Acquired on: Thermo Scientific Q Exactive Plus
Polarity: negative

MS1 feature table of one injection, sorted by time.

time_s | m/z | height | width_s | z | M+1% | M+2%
76 | 184.0728 | 6.9e5 | 3 | - | - | -
76 | 108.0203 | 6.8e5 | 2 | - | - | -
76 | 306.0831 | 6.7e5 | 2 | - | - | -
76 | 116.0716 | 6.3e5 | 5 | - | - | -
76 | 173.0091 | 6.2e5 | 3 | - | - | -
76 | 303.1198 | 6.1e5 | 4 | - | - | -
76 | 350.1094 | 6.1e5 | 2 | - | - | -
76 | 318.1304 | 6.0e5 | 3 | - | - | -
76 | 349.1251 | 5.8e5 | 3 | - | - | -
76 | 360.1410 | 5.7e5 | 2 | - | - | -
76 | 361.1252 | 5.6e5 | 4 | - | - | -
76 | 218.0670 | 5.5e5 | 4 | - | - | -
76 | 219.0510 | 5.5e5 | 3 | - | - | -
76 | 241.0579 | 5.5e5 | 2 | - | - | -
76 | 346.1254 | 5.4e5 | 2 | - | - | -
76 | 369.1038 | 5.4e5 | 3 | - | - | -
76 | 217.0830 | 5.3e5 | 3 | - | - | -
76 | 216.0877 | 5.3e5 | 3 | - | - | -
76 | 265.0566 | 5.2e5 | 6 | - | - | -
76 | 364.1249 | 5.2e5 | 2 | - | - | -
76 | 191.0562 | 5.1e5 | 3 | - | - | -
76 | 332.1464 | 5.1e5 | 3 | - | - | -
76 | 301.1040 | 5.0e5 | 2 | - | - | -
76 | 515.1255 | 5.0e5 | 2 | - | - | -
76 | 495.1835 | 4.9e5 | 2 | - | - | -
76 | 245.0778 | 4.9e5 | 3 | - | - | -
76 | 92.0254 | 4.7e5 | 2 | - | - | -
76 | 185.0931 | 4.6e5 | 3 | - | - | -
76 | 114.0559 | 4.5e5 | 3 | - | - | -
76 | 204.0512 | 4.5e5 | 3 | - | - | -
76 | 278.1244 | 4.4e5 | 2 | - | - | -
76 | 248.1140 | 4.4e5 | 4 | - | - | -
76 | 267.9956 | 4.4e5 | 2 | - | - | -
76 | 259.0935 | 4.4e5 | 4 | - | - | -
76 | 188.0928 | 4.3e5 | 3 | - | - | -
76 | 185.0567 | 4.3e5 | 3 | - | - | -
76 | 204.0875 | 4.3e5 | 3 | - | - | -
76 | 201.0517 | 4.2e5 | 3 | - | - | -
76 | 463.1566 | 4.1e5 | 2 | - | - | -
76 | 201.0882 | 4.1e5 | 3 | - | - | -
76 | 366.1410 | 4.0e5 | 2 | - | - | -
76 | 257.1145 | 4.0e5 | 2 | - | - | -
76 | 94.0297 | 4.0e5 | 3 | - | - | -
76 | 192.0337 | 3.9e5 | 3 | - | - | -
76 | 142.0509 | 3.9e5 | 3 | - | - | -
76 | 358.0891 | 3.9e5 | 2 | - | - | -
76 | 248.0776 | 3.8e5 | 4 | - | - | -
76 | 231.0622 | 3.8e5 | 2 | - | - | -
76 | 88.0404 | 3.7e5 | 4 | - | - | -
76 | 506.1987 | 3.7e5 | 8 | - | - | -
76 | 444.1375 | 3.7e5 | 2 | - | - | -
76 | 227.0673 | 3.7e5 | 3 | - | - | -
76 | 154.0145 | 3.6e5 | 3 | - | - | -
76 | 242.0783 | 3.6e5 | 2 | - | - | -
76 | 204.0336 | 3.6e5 | 2 | - | - | -
76 | 228.0990 | 3.6e5 | 3 | - | - | -
76 | 288.1202 | 3.6e5 | 2 | - | - | -
76 | 262.0932 | 3.5e5 | 3 | - | - | -
76 | 190.0180 | 3.5e5 | 4 | - | - | -
76 | 289.1041 | 3.4e5 | 3 | - | - | -
76 | 393.1518 | 3.4e5 | 2 | - | - | -
76 | 126.0308 | 3.4e5 | 3 | - | - | -
76 | 276.1087 | 3.4e5 | 3 | - | - | -
76 | 377.1204 | 3.2e5 | 2 | - | - | -
76 | 206.9969 | 3.2e5 | 2 | - | - | -
76 | 232.0826 | 3.2e5 | 3 | - | - | -
76 | 300.0837 | 3.2e5 | 2 | - | - | -
76 | 281.0271 | 3.1e5 | 2 | - | - | -
76 | 271.1300 | 3.1e5 | 2 | - | - | -
76 | 264.0728 | 3.0e5 | 3 | - | - | -
76 | 275.1250 | 3.0e5 | 3 | - | - | -
76 | 305.1355 | 3.0e5 | 3 | - | - | -
76 | 116.0352 | 3.0e5 | 4 | - | - | -
76 | 176.0563 | 2.9e5 | 3 | - | - | -
76 | 300.1202 | 2.9e5 | 2 | - | - | -
76 | 474.1844 | 2.9e5 | 2 | - | - | -
76 | 308.0987 | 2.9e5 | 5 | - | - | -
76 | 231.0511 | 2.9e5 | 3 | - | - | -
76 | 206.0491 | 2.9e5 | 2 | - | - | -
76 | 221.0666 | 2.8e5 | 4 | - | - | -
76 | 249.0614 | 2.8e5 | 3 | - | - | -
76 | 357.1047 | 2.8e5 | 3 | - | - | -
76 | 150.0396 | 2.8e5 | 3 | - | - | -
76 | 261.0728 | 2.8e5 | 3 | - | - | -
76 | 359.1573 | 2.7e5 | 2 | - | - | -
76 | 181.0368 | 2.7e5 | 2 | - | - | -
76 | 362.1204 | 2.7e5 | 2 | - | - | -
76 | 452.1408 | 2.6e5 | 2 | - | - | -
76 | 150.0421 | 2.6e5 | 3 | - | - | -
76 | 313.1405 | 2.6e5 | 7 | - | - | -
76 | 131.0461 | 2.6e5 | 3 | - | - | -
76 | 411.1072 | 2.6e5 | 2 | - | - | -
76 | 262.0568 | 2.5e5 | 3 | - | - | -
76 | 156.0301 | 2.5e5 | 2 | - | - | -
76 | 305.0988 | 2.5e5 | 8 | - | - | -
76 | 247.0935 | 2.5e5 | 3 | - | - | -
76 | 329.1101 | 2.5e5 | 2 | - | - | -
76 | 214.0834 | 2.5e5 | 3 | - | - | -
76 | 292.0675 | 2.4e5 | 2 | - | - | -
76 | 248.0235 | 2.4e5 | 2 | - | - | -
76 | 375.1047 | 2.4e5 | 3 | - | - | -
76 | 136.0282 | 2.4e5 | 3 | - | - | -
76 | 280.1037 | 2.3e5 | 4 | - | - | -
76 | 145.0618 | 2.2e5 | 3 | - | - | -
76 | 329.0989 | 2.2e5 | 2 | - | - | -
76 | 311.0984 | 2.2e5 | 3 | - | - | -
76 | 316.1148 | 2.2e5 | 2 | - | - | -
76 | 229.1191 | 2.2e5 | 2 | - | - | -
76 | 166.0147 | 2.2e5 | 3 | - | - | -
76 | 363.1415 | 2.2e5 | 2 | - | - | -
76 | 359.1198 | 2.2e5 | 2 | - | - | -
76 | 193.0717 | 2.2e5 | 3 | - | - | -
76 | 201.0407 | 2.2e5 | 3 | - | - | -
76 | 213.0515 | 2.2e5 | 2 | - | - | -
76 | 272.0886 | 2.1e5 | 3 | - | - | -
76 | 232.0464 | 2.1e5 | 3 | - | - | -
76 | 373.2091 | 2.1e5 | 5 | - | - | -
76 | 358.1250 | 2.1e5 | 2 | - | - | -
76 | 173.0932 | 2.1e5 | 3 | - | - | -
76 | 332.1100 | 2.1e5 | 3 | - | - | -
76 | 336.0938 | 2.1e5 | 3 | - | - | -
76 | 314.0994 | 2.1e5 | 2 | - | - | -
76 | 267.0729 | 2.1e5 | 3 | - | - | -
76 | 278.0880 | 2.1e5 | 6 | - | - | -
76 | 253.0831 | 2.0e5 | 3 | - | - | -
76 | 371.1202 | 2.0e5 | 3 | - | - | -
76 | 156.0666 | 1.9e5 | 4 | - | - | -
76 | 250.0390 | 1.9e5 | 3 | - | - | -
76 | 112.0403 | 1.9e5 | 3 | - | - | -
76 | 171.0299 | 1.8e5 | 4 | - | - | -
76 | 376.1357 | 1.8e5 | 2 | - | - | -
76 | 259.0572 | 1.8e5 | 7 | - | - | -
76 | 511.1778 | 1.8e5 | 3 | - | - | -
76 | 280.0860 | 1.8e5 | 3 | - | - | -
76 | 305.0883 | 1.8e5 | 4 | - | - | -
76 | 314.1359 | 1.8e5 | 2 | - | - | -
76 | 387.1154 | 1.7e5 | 3 | - | - | -
76 | 215.0674 | 1.7e5 | 4 | - | - | -
76 | 220.0285 | 1.7e5 | 3 | - | - | -
76 | 276.0725 | 1.7e5 | 4 | - | - | -
76 | 287.0885 | 1.7e5 | 5 | - | - | -
76 | 132.0665 | 1.7e5 | 4 | - | - | -
76 | 176.0387 | 1.7e5 | 3 | - | - | -
76 | 403.1469 | 1.6e5 | 2 | - | - | -
76 | 235.0823 | 1.6e5 | 3 | - | - | -
76 | 233.0666 | 1.6e5 | 4 | - | - | -
76 | 321.0829 | 1.6e5 | 4 | - | - | -
76 | 273.1091 | 1.6e5 | 4 | - | - | -
76 | 242.0671 | 1.6e5 | 11 | - | - | -
76 | 281.0880 | 1.6e5 | 3 | - | - | -
76 | 251.0773 | 1.6e5 | 4 | - | - | -
76 | 395.1311 | 1.5e5 | 3 | - | - | -
76 | 250.0931 | 1.5e5 | 2 | - | - | -
76 | 224.0565 | 1.5e5 | 4 | - | - | -
76 | 274.1045 | 1.5e5 | 5 | - | - | -
76 | 304.1149 | 1.5e5 | 3 | - | - | -
76 | 262.0391 | 1.4e5 | 8 | - | - | -
76 | 256.0939 | 1.4e5 | 3 | - | - | -
76 | 143.0349 | 1.4e5 | 4 | - | - | -
76 | 353.1092 | 1.3e5 | 7 | - | - | -
76 | 325.1148 | 1.3e5 | 3 | - | - | -
76 | 93.0457 | 1.3e5 | 5 | - | - | -
76 | 171.0775 | 1.3e5 | 3 | - | - | -
76 | 331.1622 | 1.3e5 | 3 | - | - | -
76 | 263.0772 | 1.3e5 | 4 | - | - | -
76 | 227.1037 | 1.2e5 | 3 | - | - | -
76 | 423.1620 | 1.2e5 | 4 | - | - | -
76 | 299.0996 | 1.2e5 | 4 | - | - | -
76 | 175.0612 | 1.2e5 | 13 | - | - | -
76 | 236.0779 | 1.2e5 | 4 | - | - | -
76 | 265.0928 | 1.2e5 | 3 | - | - | -
76 | 271.0936 | 1.1e5 | 6 | - | - | -
76 | 373.1254 | 1.1e5 | 3 | - | - | -
76 | 365.1195 | 1.1e5 | 2 | - | - | -
76 | 288.0725 | 1.0e5 | 5 | - | - | -
76 | 341.1087 | 9.9e4 | 5 | - | - | -
76 | 244.0939 | 9.8e4 | 4 | - | - | -
77 | 272.0776 | 8.4e5 | 17 | - | - | -
77 | 130.0509 | 6.8e5 | 4 | - | - | -
77 | 217.0353 | 4.8e5 | 4 | - | - | -
77 | 201.1246 | 4.7e5 | 3 | - | - | -
77 | 391.1360 | 3.9e5 | 6 | - | - | -
77 | 215.0562 | 3.8e5 | 5 | - | - | -
77 | 289.1405 | 3.4e5 | 7 | - | - | -
77 | 190.0722 | 2.8e5 | 3 | - | - | -
77 | 304.0682 | 2.8e5 | 3 | - | - | -
77 | 391.1654 | 2.7e5 | 3 | - | - | -
77 | 407.1680 | 2.5e5 | 3 | - | - | -
77 | 513.1461 | 2.4e5 | 6 | - | - | -
77 | 182.0460 | 2.4e5 | 5 | - | - | -
77 | 317.0991 | 2.4e5 | 3 | - | - | -
77 | 357.1304 | 2.0e5 | 3 | - | - | -
77 | 198.0408 | 1.8e5 | 4 | - | - | -
77 | 265.0675 | 1.8e5 | 6 | - | - | -
77 | 176.0023 | 1.7e5 | 6 | - | - | -
77 | 377.1568 | 1.6e5 | 8 | - | - | -
77 | 349.1614 | 1.6e5 | 8 | - | - | -
77 | 187.0612 | 1.6e5 | 4 | - | - | -
77 | 85.0294 | 1.4e5 | 3 | - | - | -
77 | 339.0934 | 1.2e5 | 5 | - | - | -
